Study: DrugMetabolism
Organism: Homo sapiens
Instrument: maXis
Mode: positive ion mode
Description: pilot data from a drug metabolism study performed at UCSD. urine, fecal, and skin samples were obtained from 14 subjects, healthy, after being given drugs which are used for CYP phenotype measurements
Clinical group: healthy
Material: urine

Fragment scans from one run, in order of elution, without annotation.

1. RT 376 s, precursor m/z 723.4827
364.2644 | 3
383.1442 | 6
405.2101 | 4
417.9865 | 4
424.2193 | 3
439.2057 | 9
440.1979 | 4
471.8509 | 5
489.0327 | 3
495.2690 | 8
496.2551 | 4
551.3307 | 30
552.3320 | 22
553.3442 | 4
607.3381 | 6
607.3922 | 35
607.4977 | 3
608.4029 | 6
609.3965 | 7
616.0566 | 3
625.4000 | 3
653.6502 | 3
663.1375 | 4
663.4526 | 100
663.5329 | 3
664.4597 | 78
664.5446 | 5
665.4536 | 14
682.2662 | 3
685.3768 | 6
685.4352 | 19
685.4958 | 4
686.4341 | 5

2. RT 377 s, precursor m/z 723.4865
383.1388 | 6
439.2007 | 10
495.2647 | 23
496.2636 | 3
551.3331 | 15
552.3276 | 13
607.3917 | 36
608.3975 | 16
663.4525 | 100
664.4563 | 43
665.4556 | 8
685.4335 | 23
686.4454 | 8

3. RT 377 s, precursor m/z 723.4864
383.1454 | 5
439.2023 | 15
495.2634 | 16
496.2684 | 10
551.3277 | 37
552.3311 | 16
607.3925 | 41
608.3947 | 22
609.3971 | 4
663.4535 | 100
664.4562 | 49
665.4575 | 12
685.4397 | 19
686.4379 | 7

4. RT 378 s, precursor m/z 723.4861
383.1436 | 4
439.2055 | 8
495.2666 | 15
496.2708 | 6
551.3284 | 21
552.3299 | 7
607.3934 | 28
608.3951 | 13
663.4543 | 100
664.4595 | 45
665.4598 | 14
685.4344 | 17
686.4383 | 9

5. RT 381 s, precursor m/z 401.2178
115.9603 | 11
117.9507 | 10
125.0189 | 8
126.9511 | 7
149.9842 | 6
162.9617 | 7
163.0688 | 13
177.0148 | 6
180.9706 | 11
198.1853 | 8
219.0212 | 10
299.1538 | 8
317.1417 | 8
352.6797 | 100
353.1814 | 27
353.6751 | 44
354.1781 | 17
355.1997 | 7
358.0057 | 8
360.7180 | 7
362.1887 | 8
367.9967 | 21
368.2292 | 7
377.0053 | 8
378.0040 | 16
378.9130 | 7
378.9996 | 6
387.0267 | 14
389.0182 | 6
389.7146 | 11
390.0200 | 8
392.2134 | 8
395.2225 | 6
395.9619 | 10
398.8494 | 6
399.3131 | 15

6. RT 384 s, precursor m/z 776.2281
207.0327 | 6
223.0636 | 36
225.0426 | 18
239.0955 | 5
267.9976 | 4
281.0490 | 10
285.0117 | 9
297.0839 | 16
299.0624 | 22
300.0617 | 14
303.0149 | 4
355.0718 | 51
356.0659 | 15
357.0592 | 8
359.0266 | 13
360.0326 | 8
361.0243 | 4
371.1031 | 100
372.1055 | 38
373.1023 | 14
389.1104 | 5
415.0377 | 9
429.0900 | 32
430.0898 | 4
445.0766 | 4
445.1213 | 34
446.1240 | 21
447.0763 | 4
447.1244 | 15
503.1032 | 14
504.1033 | 10
505.1091 | 9
519.1335 | 5
577.1236 | 4
742.1903 | 6
776.2215 | 5

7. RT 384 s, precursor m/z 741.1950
123.0446 | 7
147.0615 | 10
149.0431 | 10
221.0871 | 8
225.0430 | 18
239.0905 | 11
248.0684 | 6
281.0501 | 17
282.0553 | 13
285.0304 | 9
299.0637 | 100
300.0603 | 34
301.0616 | 14
302.0589 | 8
341.0191 | 14
342.0316 | 7
344.9746 | 10
355.0701 | 21
356.0653 | 9
359.0307 | 31
360.0278 | 8
361.0256 | 10
397.0273 | 6
415.0355 | 26
416.0317 | 10
417.0507 | 8
429.0877 | 39
430.0873 | 18
431.0892 | 16
433.3036 | 8
447.0902 | 6
503.1078 | 56
504.1164 | 23
505.1134 | 24
663.4505 | 7
685.4242 | 6

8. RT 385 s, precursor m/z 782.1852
131.1063 | 14
168.0459 | 13
223.0589 | 16
225.0437 | 14
261.1317 | 14
267.9963 | 19
268.9825 | 13
298.0734 | 20
299.0598 | 23
299.0769 | 22
300.0606 | 37
302.0504 | 23
313.1137 | 13
355.0624 | 64
356.0740 | 45
356.7352 | 14
357.0621 | 36
358.0669 | 20
359.0655 | 26
361.0241 | 36
371.1044 | 36
372.1051 | 68
373.0945 | 48
374.1045 | 30
375.1010 | 14
430.0852 | 25
431.0906 | 46
446.1169 | 24
447.1240 | 34
448.1317 | 20
504.1040 | 25
506.0856 | 15
506.1234 | 17
663.4553 | 21
778.2427 | 17
782.1911 | 100

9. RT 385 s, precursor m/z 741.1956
149.0419 | 13
167.0520 | 5
221.0834 | 11
225.0443 | 14
239.0920 | 30
240.0946 | 13
266.9978 | 7
281.0497 | 25
282.0543 | 6
285.0047 | 7
295.1078 | 6
296.1080 | 5
299.0616 | 100
300.0623 | 31
301.0562 | 21
313.1175 | 10
326.9659 | 5
341.0182 | 14
355.0721 | 38
356.0694 | 14
357.0580 | 7
359.0297 | 41
359.9793 | 5
360.0285 | 21
361.0271 | 8
371.1194 | 6
415.0377 | 20
416.0404 | 13
417.0302 | 5
429.0877 | 49
430.0876 | 30
431.0894 | 12
446.1180 | 8
503.1063 | 58
504.1105 | 42
505.1082 | 30

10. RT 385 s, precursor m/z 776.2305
149.0407 | 9
167.0538 | 7
207.0361 | 10
223.0650 | 30
225.0442 | 10
239.0925 | 8
268.9802 | 7
281.0542 | 10
285.0079 | 21
286.0021 | 7
297.0820 | 36
298.0787 | 12
299.0644 | 52
300.0602 | 15
301.0567 | 7
341.0233 | 6
355.0703 | 92
356.0700 | 20
357.0653 | 22
358.0676 | 6
359.0270 | 24
371.1023 | 100
372.1074 | 33
373.1005 | 25
429.0895 | 35
430.0870 | 13
431.0856 | 9
432.0967 | 6
445.1185 | 54
446.1176 | 19
447.1172 | 10
503.1117 | 23
504.1195 | 10
505.1116 | 9
507.6713 | 6
519.1270 | 7

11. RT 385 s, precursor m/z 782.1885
170.0495 | 14
224.0666 | 16
225.0590 | 14
226.0605 | 14
253.9688 | 14
256.0009 | 14
281.0546 | 20
297.0757 | 15
299.0677 | 14
300.0770 | 30
301.0604 | 21
302.0669 | 25
343.0229 | 14
355.0771 | 27
356.0679 | 52
357.0778 | 31
359.0430 | 13
360.0224 | 27
361.0355 | 14
371.0994 | 59
372.0970 | 38
373.1025 | 83
374.0979 | 28
383.8136 | 20
431.0919 | 46
432.0826 | 15
445.1186 | 30
446.1208 | 16
447.1151 | 36
448.1135 | 14
448.1417 | 20
485.8281 | 14
506.0978 | 18
663.4544 | 27
744.2034 | 19
782.1866 | 100

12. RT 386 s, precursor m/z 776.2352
114.0654 | 17
147.0639 | 9
149.0426 | 9
150.1371 | 10
198.9940 | 9
223.0636 | 35
224.0646 | 11
225.0471 | 14
266.9964 | 11
281.0540 | 14
284.2907 | 8
285.0138 | 11
299.0711 | 29
300.0918 | 9
302.0559 | 8
303.0510 | 11
344.9824 | 9
355.0687 | 100
356.0686 | 53
357.0700 | 17
359.0323 | 30
360.0327 | 23
361.0319 | 10
371.1029 | 92
372.1019 | 66
373.0842 | 20
374.1113 | 11
429.0916 | 46
431.0865 | 27
445.1182 | 54
446.1286 | 38
447.1189 | 16
503.1124 | 21
504.1044 | 14
607.3712 | 8
776.2286 | 24

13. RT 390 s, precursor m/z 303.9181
133.9277 | 11
179.1029 | 11
201.1016 | 12
201.8827 | 9
216.8820 | 29
218.8943 | 20
222.1897 | 9
227.1313 | 10
231.0825 | 12
234.8947 | 55
235.0757 | 12
235.9025 | 9
239.8840 | 9
241.9958 | 10
243.8875 | 9
250.8971 | 12
252.9060 | 24
253.9033 | 10
260.9054 | 12
262.8755 | 14
262.8956 | 17
263.8612 | 15
263.8925 | 19
264.8828 | 26
264.9075 | 12
269.9037 | 11
279.0412 | 19
279.9033 | 12
280.9017 | 100
281.9109 | 23
282.8969 | 38
286.9098 | 12
297.8918 | 14
298.9091 | 25
302.1357 | 11
303.9209 | 11

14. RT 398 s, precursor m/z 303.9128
115.9617 | 8
144.9543 | 10
148.9593 | 6
156.9733 | 7
167.9636 | 9
177.0812 | 13
180.1780 | 6
180.9675 | 7
207.8860 | 8
209.0114 | 8
209.8691 | 8
209.8942 | 14
215.8895 | 9
233.8675 | 9
234.8980 | 19
235.8963 | 8
236.8856 | 13
236.9149 | 14
244.8803 | 10
246.8813 | 8
250.8971 | 11
252.9081 | 30
253.9016 | 9
254.9171 | 8
260.8967 | 10
262.8873 | 21
263.8917 | 22
269.1344 | 9
273.0234 | 9
280.8996 | 100
281.8459 | 7
281.8966 | 7
282.8967 | 32
283.8966 | 10
298.9076 | 9
300.9128 | 11

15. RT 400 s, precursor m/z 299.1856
85.0953 | 6
133.0762 | 5
153.1238 | 7
165.9632 | 5
181.0829 | 5
205.1534 | 9
223.1648 | 7
223.8975 | 8
239.1617 | 8
253.1758 | 26
276.9335 | 7
282.9722 | 7
299.1818 | 100

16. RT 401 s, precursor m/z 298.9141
97.0996 | 44
121.0578 | 38
121.0952 | 48
131.0337 | 52
137.0912 | 37
153.1253 | 50
167.1124 | 33
219.1021 | 44
223.9241 | 44
239.1475 | 81
240.1528 | 67
279.2605 | 44
283.1755 | 100
286.1086 | 48

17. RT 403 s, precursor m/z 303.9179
116.9522 | 5
133.9216 | 9
149.0594 | 11
153.0889 | 6
191.8879 | 15
209.8839 | 15
220.8852 | 5
234.8931 | 21
235.9038 | 6
236.8679 | 6
236.9045 | 10
237.8932 | 12
244.8864 | 7
244.9138 | 9
245.8625 | 6
247.1240 | 7
247.9022 | 10
250.1230 | 11
250.8955 | 10
251.8910 | 9
252.9052 | 37
258.9560 | 8
262.8911 | 28
263.8877 | 7
264.8765 | 9
265.8855 | 9
272.8922 | 6
278.0535 | 9
280.8380 | 8
280.9048 | 100
281.9023 | 10
282.8973 | 13
289.8640 | 7
298.9121 | 18
299.9169 | 17
300.9001 | 10

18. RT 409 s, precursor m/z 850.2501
183.0963 | 7
223.0580 | 17
224.0613 | 12
225.0583 | 11
267.9999 | 11
281.0547 | 24
282.0540 | 8
283.0383 | 9
285.0061 | 13
286.0082 | 15
287.0031 | 9
299.0609 | 24
300.0845 | 8
341.0138 | 22
343.0007 | 7
355.0681 | 75
356.0712 | 21
357.0705 | 29
359.0241 | 31
371.1015 | 100
372.0981 | 43
373.1001 | 24
416.0359 | 8
429.0898 | 29
430.0898 | 16
431.0798 | 11
445.1202 | 27
446.1236 | 16
447.1187 | 10
503.1030 | 8
505.1005 | 12
519.1273 | 11
521.1357 | 7
816.2240 | 8
818.2166 | 9
850.2524 | 9

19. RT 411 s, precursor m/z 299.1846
133.0822 | 18
160.9559 | 10
174.0363 | 9
177.1116 | 12
196.8749 | 6
198.9874 | 10
207.0159 | 9
229.0679 | 9
235.8954 | 7
238.9545 | 7
239.1548 | 11
240.2317 | 10
253.9106 | 10
260.9119 | 6
262.8883 | 14
277.9922 | 11
284.1980 | 7
299.1859 | 100

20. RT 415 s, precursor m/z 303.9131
113.0604 | 7
117.0474 | 4
132.0723 | 6
146.0985 | 5
167.9638 | 4
178.0602 | 8
191.8761 | 5
195.9000 | 7
207.0113 | 6
210.9792 | 7
218.1058 | 4
220.8689 | 4
225.8686 | 9
232.8784 | 5
232.9019 | 5
234.8877 | 14
236.9074 | 11
242.8946 | 4
243.8932 | 8
244.8910 | 8
245.0372 | 7
246.8847 | 14
248.8948 | 5
252.9037 | 15
262.8892 | 27
263.8956 | 6
264.8703 | 6
268.9076 | 13
270.9165 | 13
279.9046 | 8
280.9017 | 100
281.0164 | 5
281.8994 | 32
282.8958 | 26
298.9161 | 17
300.9090 | 10

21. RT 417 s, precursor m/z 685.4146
125.0625 | 6
178.9823 | 4
183.2235 | 4
253.1259 | 6
282.8405 | 5
283.0571 | 5
299.0175 | 5
318.8756 | 6
338.1157 | 12
339.1388 | 6
345.0467 | 5
349.3553 | 6
350.9644 | 8
352.9377 | 8
366.1308 | 7
380.9689 | 5
448.1740 | 4
460.2187 | 6
513.2509 | 27
514.2577 | 16
539.3116 | 5
569.3186 | 24
570.3256 | 13
599.2525 | 5
600.1641 | 5
609.4020 | 6
612.0028 | 6
625.3834 | 100
626.3826 | 51
627.3870 | 13
640.4834 | 8
647.3620 | 10
655.8847 | 6
658.3414 | 6
658.8286 | 6
664.4584 | 5

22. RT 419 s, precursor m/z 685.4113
189.1077 | 7
209.0729 | 5
213.1095 | 6
213.1621 | 5
243.0192 | 6
257.9190 | 5
270.7931 | 6
337.0907 | 8
371.1666 | 6
381.1892 | 5
390.9391 | 5
403.1498 | 5
430.2678 | 7
437.7410 | 6
458.1976 | 7
485.8125 | 7
498.4805 | 5
513.2552 | 23
514.2549 | 6
525.2904 | 5
539.1852 | 5
569.3180 | 38
570.3216 | 11
571.3123 | 8
584.2125 | 5
603.9645 | 7
616.9844 | 5
625.3791 | 100
626.3876 | 34
636.9882 | 5
642.9893 | 7
648.3277 | 5
657.9931 | 5
663.9721 | 5
664.4698 | 6
682.5914 | 7

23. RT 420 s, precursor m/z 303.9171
139.0732 | 7
166.1137 | 6
195.9099 | 7
199.9742 | 8
201.0674 | 6
203.8666 | 6
208.9939 | 10
211.8901 | 6
212.9996 | 6
216.8860 | 10
218.8950 | 9
225.8857 | 8
232.9001 | 7
234.8924 | 24
236.9081 | 9
237.8996 | 9
244.8742 | 9
244.8921 | 10
248.0460 | 9
250.8914 | 27
252.9067 | 44
255.9023 | 6
262.8851 | 30
263.8916 | 9
264.8845 | 17
280.8614 | 10
280.9019 | 100
281.8970 | 10
282.8503 | 7
282.8984 | 17
283.9062 | 6
285.1789 | 7
288.9238 | 6
298.9086 | 32
300.8961 | 17
302.1794 | 12

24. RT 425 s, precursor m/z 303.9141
133.9299 | 8
135.9319 | 8
145.0209 | 8
159.0608 | 7
179.0755 | 8
191.8903 | 27
207.8786 | 16
209.8734 | 23
221.8850 | 10
222.8862 | 8
225.8657 | 8
232.8762 | 8
234.8693 | 9
234.8980 | 14
235.9028 | 16
236.8928 | 13
236.9125 | 20
237.8991 | 7
244.0784 | 7
244.8895 | 15
250.8862 | 24
252.9065 | 44
253.9154 | 7
254.9077 | 9
262.8915 | 23
263.8926 | 21
264.8911 | 14
268.8980 | 7
279.9055 | 10
280.9023 | 100
281.9061 | 23
282.8931 | 42
298.9113 | 35
299.9132 | 12
300.9041 | 10
302.1645 | 8

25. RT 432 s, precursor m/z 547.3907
111.0388 | 6
113.1225 | 7
114.1355 | 16
123.0920 | 8
153.0608 | 6
165.0208 | 8
166.0905 | 7
192.1282 | 8
193.0139 | 45
211.0121 | 5
227.9811 | 6
238.0544 | 7
251.0284 | 7
263.8952 | 6
298.9614 | 5
305.1414 | 100
306.1412 | 22
311.0452 | 6
319.2193 | 6
319.9378 | 6
323.1506 | 29
331.1165 | 6
385.3331 | 9
391.2202 | 6
414.1902 | 6
435.9975 | 6
463.9728 | 8
482.0145 | 6
485.9922 | 11
489.3742 | 8
494.0064 | 6
499.8452 | 6
524.4127 | 10
528.4068 | 7
529.1205 | 9
545.3765 | 10

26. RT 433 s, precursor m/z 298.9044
89.0571 | 13
97.0615 | 17
133.0796 | 21
149.1206 | 18
163.0981 | 16
171.9887 | 19
179.1135 | 19
195.1736 | 17
215.0113 | 13
230.1008 | 25
233.1862 | 17
237.0082 | 14
239.1437 | 80
240.1374 | 14
251.0491 | 16
251.9140 | 21
259.8978 | 17
276.0737 | 15
276.9861 | 13
283.1731 | 100
284.1815 | 17
289.9901 | 13
297.0939 | 21

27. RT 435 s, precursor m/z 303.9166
149.9451 | 9
177.0096 | 13
191.8804 | 11
192.9663 | 8
193.0166 | 8
209.8885 | 9
216.8846 | 16
225.1828 | 8
232.8637 | 8
232.8863 | 14
233.8972 | 8
234.8972 | 39
235.8998 | 18
236.9150 | 19
237.8854 | 11
237.9091 | 13
240.8731 | 11
243.0988 | 8
245.8831 | 12
246.8792 | 13
250.8840 | 21
251.7208 | 8
252.9057 | 31
254.9167 | 17
258.8730 | 12
260.8876 | 11
262.8891 | 42
268.8956 | 8
270.9081 | 13
280.8998 | 100
281.9037 | 16
282.9014 | 24
293.1252 | 8
298.9145 | 45
299.9376 | 9
300.9211 | 14

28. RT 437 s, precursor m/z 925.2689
129.1082 | 8
223.0827 | 11
225.0492 | 15
226.0419 | 10
241.0767 | 13
267.0064 | 10
281.0082 | 8
281.0486 | 16
285.0163 | 7
297.0379 | 8
299.0571 | 49
300.0617 | 11
341.0111 | 8
354.9348 | 7
355.0736 | 97
356.0783 | 38
357.0719 | 19
358.0660 | 9
359.0328 | 15
361.0275 | 14
371.0997 | 100
372.0986 | 41
373.1070 | 52
429.0943 | 48
430.0830 | 16
431.0807 | 12
445.1198 | 91
446.1261 | 20
447.1275 | 27
503.1023 | 24
506.1187 | 10
520.1536 | 8
889.1642 | 8
889.2383 | 13
922.0154 | 8
925.2751 | 17

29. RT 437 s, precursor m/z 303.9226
125.0582 | 9
125.0929 | 9
143.9795 | 6
163.9652 | 6
191.8883 | 12
193.9954 | 9
218.9009 | 12
219.9060 | 11
224.8810 | 13
226.8857 | 6
229.8904 | 8
234.8937 | 49
236.9088 | 9
239.8854 | 6
243.9964 | 7
244.8952 | 13
246.8766 | 13
250.8867 | 23
250.9146 | 7
251.8902 | 9
252.9060 | 96
254.9011 | 18
257.8953 | 9
262.8882 | 79
263.8821 | 7
264.8855 | 12
265.9115 | 11
268.8927 | 6
279.9064 | 6
280.8998 | 100
282.8953 | 23
283.8790 | 7
284.8900 | 12
286.7941 | 6
298.9078 | 39
299.9106 | 8

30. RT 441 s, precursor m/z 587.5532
87.0385 | 4
97.0580 | 6
132.9876 | 4
149.0949 | 4
159.0874 | 4
165.0703 | 7
168.0339 | 3
190.9158 | 4
191.0400 | 4
196.9671 | 4
235.8945 | 3
280.8963 | 3
318.7970 | 6
352.9792 | 4
376.7176 | 5
404.2328 | 4
418.0934 | 4
445.0883 | 3
453.0890 | 3
455.9750 | 3
471.8385 | 3
474.7541 | 3
476.9830 | 4
509.8095 | 3
518.9636 | 4
536.9481 | 3
540.8931 | 3
558.0174 | 12
566.8829 | 3
585.3802 | 3
586.0427 | 8
587.5534 | 100

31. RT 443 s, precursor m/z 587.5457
133.9727 | 24
171.0284 | 27
173.0800 | 23
189.9649 | 28
198.0169 | 19
211.0950 | 18
215.0153 | 20
243.1635 | 19
243.8466 | 18
283.2561 | 19
287.9537 | 25
300.8537 | 29
309.0005 | 28
322.0456 | 18
331.9633 | 18
337.1765 | 28
371.1042 | 18
381.1582 | 26
451.7322 | 17
451.7988 | 20
475.9862 | 17
483.8607 | 19
496.0274 | 21
505.5388 | 17
522.0086 | 36
524.9925 | 22
529.3973 | 27
555.5179 | 17
558.0142 | 43
558.9937 | 17
566.0155 | 24
578.6243 | 17
584.1865 | 20
584.5074 | 23
585.4597 | 100
586.0405 | 24

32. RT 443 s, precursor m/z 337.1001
149.0573 | 5
149.1339 | 5
165.1207 | 6
174.0370 | 4
216.0600 | 6
224.1228 | 4
234.8949 | 7
237.2115 | 4
252.9176 | 5
256.8548 | 3
258.8626 | 4
270.1289 | 4
295.8596 | 3
299.8908 | 3
310.0593 | 4
312.9215 | 4
335.3096 | 6
337.1046 | 100

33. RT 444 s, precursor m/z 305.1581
194.8846 | 3
195.8736 | 2
209.8982 | 7
216.8800 | 2
219.8958 | 3
225.8893 | 3
227.9049 | 2
234.8963 | 4
236.7715 | 2
236.8954 | 2
236.9261 | 3
238.8950 | 2
246.8726 | 3
250.8897 | 2
252.9002 | 5
253.1562 | 3
253.9052 | 4
260.0489 | 2
262.8489 | 4
262.8868 | 9
270.9070 | 2
280.9034 | 10
281.9200 | 3
282.8920 | 9
291.8320 | 2
295.9701 | 2
298.9054 | 2
298.9788 | 4
300.9033 | 3
303.1460 | 8
305.1576 | 100

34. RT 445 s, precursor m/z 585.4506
117.9576 | 11
186.9686 | 10
210.9178 | 10
228.9177 | 7
236.9912 | 9
238.1850 | 7
245.9304 | 11
247.9262 | 8
248.8552 | 10
251.0012 | 9
251.1286 | 9
252.9300 | 7
266.8639 | 9
271.1047 | 13
280.2619 | 8
283.1234 | 9
294.9815 | 12
306.8311 | 9
332.9274 | 8
342.8414 | 10
385.7340 | 12
393.7958 | 9
417.1729 | 11
419.0325 | 9
423.7570 | 10
438.8325 | 10
441.0774 | 11
448.9691 | 9
476.0031 | 22
505.2801 | 11
513.9985 | 9
529.3904 | 9
538.3287 | 9
561.0568 | 9
583.7948 | 8
585.4500 | 100

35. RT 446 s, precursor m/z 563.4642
83.0200 | 4
97.1008 | 3
153.0509 | 6
153.0872 | 4
163.1091 | 4
173.0914 | 4
176.0034 | 4
181.0418 | 12
191.1025 | 5
209.1141 | 35
210.1182 | 4
219.1019 | 5
237.1092 | 32
242.9876 | 3
248.1869 | 4
274.0638 | 5
281.2983 | 14
282.2039 | 4
282.2795 | 100
283.2864 | 16
293.0861 | 4
293.1723 | 12
299.3049 | 29
309.3250 | 26
310.3136 | 61
311.3137 | 21
312.3288 | 4
327.3333 | 18
337.1090 | 4
356.9495 | 5
507.4037 | 17
520.8735 | 3
533.8912 | 3
542.8773 | 5
560.7897 | 4
563.4672 | 16

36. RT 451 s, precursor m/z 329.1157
154.0990 | 3
165.0212 | 3
165.9579 | 3
179.8732 | 8
190.8781 | 5
200.8538 | 3
203.8632 | 4
207.0484 | 3
214.8716 | 4
218.8644 | 3
227.1030 | 3
228.1231 | 3
230.8817 | 4
237.8859 | 3
242.8352 | 4
244.8968 | 4
245.0629 | 4
248.8668 | 3
264.8789 | 12
271.0747 | 12
274.8508 | 3
282.8822 | 10
283.1284 | 3
284.8918 | 5
285.1044 | 3
288.0884 | 5
290.0818 | 3
299.0696 | 21
301.0811 | 6
305.8510 | 3
313.0869 | 6
314.0916 | 41
315.0948 | 8
316.0783 | 4
327.2226 | 4
329.1154 | 100

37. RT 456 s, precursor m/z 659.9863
146.0791 | 8
208.9410 | 7
211.9685 | 16
241.9468 | 7
261.9027 | 8
266.9067 | 7
270.9049 | 11
324.9011 | 9
410.0650 | 11
424.2528 | 7
438.2718 | 11
452.6514 | 7
472.7382 | 7
487.7267 | 7
488.2881 | 7
518.0320 | 15
527.2151 | 12
539.5585 | 11
548.4094 | 8
551.7557 | 13
555.0328 | 9
560.9481 | 7
562.4681 | 9
570.0897 | 8
573.0402 | 7
574.3947 | 10
574.9061 | 12
587.7810 | 7
592.0736 | 11
593.1354 | 11
598.2112 | 7
605.9844 | 8
616.2036 | 9
649.5579 | 8
651.2089 | 8
659.9787 | 100
